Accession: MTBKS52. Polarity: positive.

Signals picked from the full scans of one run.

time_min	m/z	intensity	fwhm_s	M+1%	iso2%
18.15	247.864	1.4e1	4	-	-
18.15	125.964	1.0e1	6	-	-
18.15	264.874	9.1e0	4	-	-
18.16	262.855	1.0e1	3	-	-
18.16	243.902	5.1e0	4	-	-
18.16	163.950	5.0e0	5	-	-
18.16	632.585	3.0e0	4	-	-
18.16	318.804	2.3e1	5	-	-
18.16	291.869	1.5e1	5	-	-
18.16	218.874	9.1e0	4	-	-
18.16	172.960	8.1e0	5	-	-
18.16	470.810	6.1e0	4	-	-
18.17	108.965	1.1e1	5	-	-
18.18	112.022	1.3e1	5	-	-
18.18	155.996	7.5e0	6	-	-
18.19	303.898	3.5e1	4	-	-
18.19	103.963	9.1e0	5	-	-
18.19	476.734	4.1e0	4	-	-
18.20	187.959	8.1e0	4	-	-
18.20	100.955	6.1e0	4	-	-
18.21	125.971	1.0e1	6	-	-
18.21	184.982	2.0e1	6	-	-
18.21	125.475	3.0e0	3	-	-
18.22	139.027	8.1e0	3	-	-
18.23	140.962	1.7e1	7	-	-
18.23	118.946	7.6e0	4	-	-
18.23	163.942	6.1e0	4	-	-
18.23	315.884	4.1e0	4	-	-
18.24	184.930	3.0e0	4	-	-
18.25	286.901	5.1e0	4	-	-
18.26	275.892	1.3e1	3	-	-
18.27	208.944	7.1e0	3	-	-
18.27	105.963	6.1e0	3	-	-
18.27	153.004	3.0e0	4	-	-
18.27	101.503	3.0e0	6	-	-
18.28	310.849	5.1e0	3	-	-
18.30	414.766	1.2e1	6	-	-
18.30	129.964	6.1e0	2	-	-
18.31	262.865	1.4e1	5	-	-
18.31	107.954	1.0e1	3	-	-
18.31	318.791	9.9e0	5	-	-
18.31	455.763	3.0e0	5	-	-
18.32	140.998	9.1e0	4	-	-
18.32	135.947	9.1e0	8	-	-
18.32	111.973	3.1e1	7	-	-
18.32	102.013	4.1e0	8	-	-
18.32	392.802	3.0e0	6	-	-
18.32	102.097	3.0e0	6	-	-
18.33	218.874	6.5e0	4	-	-
18.34	187.964	8.8e0	4	-	-
18.34	481.724	4.1e0	3	-	-
18.35	153.954	7.1e0	4	-	-
18.36	146.979	5.9e0	6	-	-
18.36	124.961	4.1e0	5	-	-
18.36	294.891	3.0e0	4	-	-
18.36	623.595	2.0e0	4	-	-
18.37	391.290	2.0e0	4	-	-
18.38	408.795	3.0e1	9	-	-
18.38	101.963	4.1e0	7	-	-
18.38	263.875	2.5e1	7	-	-
18.39	115.972	1.7e1	4	-	-
18.39	156.969	1.5e1	6	-	-
18.40	111.028	1.0e1	5	-	-
18.40	336.861	3.0e0	3	-	-
18.42	171.994	7.1e0	6	-	-
18.43	170.979	3.0e0	3	-	-
18.43	158.002	8.6e0	6	-	-
18.44	187.962	7.1e0	5	-	-
18.44	223.997	4.1e0	5	-	-
18.44	142.896	3.0e0	5	-	-
18.45	117.938	2.2e1	7	-	-
18.45	275.895	1.1e1	6	-	-
18.46	291.864	8.1e0	6	-	-
18.46	111.022	8.1e0	3	-	-
18.47	114.973	2.4e1	8	-	-
18.48	453.794	1.3e1	8	-	-
18.48	243.900	3.0e0	3	-	-
18.49	184.980	9.1e0	4	-	-
18.49	185.927	3.0e0	4	-	-
18.51	140.954	1.3e1	2	-	-
18.51	111.025	8.1e0	4	-	-
18.52	420.785	5.1e0	4	-	-
18.53	171.145	3.9e0	4	-	-
18.54	468.812	2.0e0	5	-	-
18.54	159.969	2.5e1	8	-	-
18.54	163.943	1.8e1	4	-	-
18.55	135.948	2.1e1	7	-	-
18.55	154.972	1.5e1	5	-	-
18.55	454.809	6.1e0	4	-	-
18.56	117.941	2.1e1	4	-	-
18.57	149.953	1.0e1	4	-	-
18.57	130.003	6.1e0	5	-	-
18.57	161.964	3.0e0	4	-	-
18.58	275.889	9.1e0	4	-	-
18.58	105.966	5.1e0	8	-	-
18.59	114.966	2.0e1	5	-	-
18.59	111.971	1.1e1	3	-	-
18.59	151.949	5.1e0	5	-	-
18.60	100.932	1.2e1	6	-	-
18.60	107.952	1.1e1	3	-	-
18.60	247.883	3.0e0	5	-	-
18.62	156.970	1.0e1	4	-	-
18.62	394.802	5.1e0	4	-	-
18.63	146.941	1.8e1	7	-	-
18.65	318.796	3.0e0	4	-	-
18.65	405.782	2.0e0	3	-	-
18.65	159.973	2.3e1	3	-	-
18.65	163.946	1.8e1	4	-	-
18.66	143.961	3.6e1	27	-	-
18.66	117.937	2.6e1	14	-	-
18.66	114.971	1.6e1	7	-	-
18.66	195.901	3.0e0	3	-	-
18.67	131.982	6.1e0	4	-	-
18.67	119.948	3.0e0	4	-	-
18.67	391.308	2.0e0	3	-	-
18.68	184.987	8.1e0	4	-	-
18.69	262.851	1.2e1	6	-	-
18.69	126.952	4.1e0	5	-	-
18.70	142.967	3.5e1	4	-	-
18.71	182.985	1.9e1	4	-	-
18.71	111.969	9.1e0	6	-	-
18.71	176.976	3.0e0	4	-	-
18.71	101.941	2.0e0	4	-	-
18.73	186.955	3.0e1	4	-	-
18.73	111.034	4.1e0	3	-	-
18.74	246.864	2.8e1	5	-	-
18.75	117.934	2.7e1	4	-	-
18.75	159.971	2.0e1	4	-	-
18.75	200.970	2.0e0	4	-	-
18.76	139.966	2.4e1	9	-	-
18.76	112.956	8.1e0	6	-	-
18.76	135.945	2.0e1	3	-	-
18.76	235.881	8.1e0	4	-	-
18.76	102.091	6.1e0	3	-	-
18.76	267.867	3.0e0	3	-	-
18.77	142.962	2.7e1	9	-	-
18.77	140.965	8.1e0	5	-	-
18.78	186.963	3.4e1	8	-	-
18.78	116.949	7.4e0	6	-	-
18.79	105.962	4.1e0	5	-	-
18.80	117.935	2.7e1	3	-	-
18.80	153.948	4.7e0	7	-	-
18.81	154.967	1.4e1	3	-	-
18.82	129.960	6.1e0	5	-	-
18.83	408.789	1.3e1	4	-	-
18.83	103.957	5.1e0	2	-	-
18.84	146.937	1.3e1	5	-	-
18.84	131.963	4.1e0	4	-	-
18.88	114.968	1.5e1	9	-	-
18.88	116.947	4.1e0	3	-	-
18.91	135.948	2.6e1	12	-	-
18.91	107.952	1.5e1	4	-	-
18.91	236.875	3.0e0	5	-	-
18.92	235.883	8.1e0	6	-	-
18.92	291.872	5.1e0	3	-	-
18.92	254.854	2.0e0	3	-	-
18.93	102.095	6.1e0	7	-	-
18.94	140.994	9.9e0	8	-	-
18.94	420.796	4.1e0	5	-	-
18.96	102.011	3.0e0	4	-	-
18.98	408.791	9.7e0	8	-	-
18.98	287.896	3.4e0	3	-	-
18.99	143.959	3.1e1	10	-	-
18.99	281.058	3.0e0	4	-	-
19.00	112.961	7.4e0	5	-	-
19.00	236.934	4.1e0	8	-	-
19.01	149.953	6.1e0	4	-	-
19.03	144.962	4.1e0	3	-	-
19.03	126.955	3.0e0	4	-	-
19.04	186.961	2.8e1	4	-	-
19.04	142.965	1.9e1	6	-	-
19.04	138.979	2.0e0	5	-	-
19.06	135.947	3.4e1	8	-	-
19.06	159.972	1.4e1	6	-	-
19.06	246.865	1.0e1	3	-	-
19.07	163.942	1.8e1	11	-	-
19.07	182.991	6.8e0	3	-	-
19.08	117.937	3.4e1	17	-	-
19.08	171.141	2.0e0	4	-	-
19.09	263.870	1.2e1	4	-	-
19.09	195.920	6.1e0	5	-	-
19.09	112.957	6.1e0	8	-	-
19.09	425.805	2.0e0	5	-	-
19.09	258.886	1.6e1	3	-	-
19.09	100.936	1.0e1	3	-	-
19.10	193.927	4.1e0	5	-	-
19.11	223.067	4.1e0	3	-	-
19.13	128.955	3.1e1	2	-	-
19.13	143.964	2.3e1	3	-	-
19.14	276.897	4.1e0	3	-	-
19.15	163.948	1.5e1	7	-	-
19.15	100.933	9.4e0	2	-	-
19.15	235.869	9.1e0	6	-	-
19.16	156.962	8.1e0	5	-	-
19.16	140.962	4.1e0	5	-	-
19.17	117.936	2.7e1	7	-	-
19.19	135.950	2.9e1	12	-	-
19.20	453.804	5.2e0	3	-	-
19.20	130.970	3.3e1	7	-	-
19.20	144.954	5.1e0	4	-	-
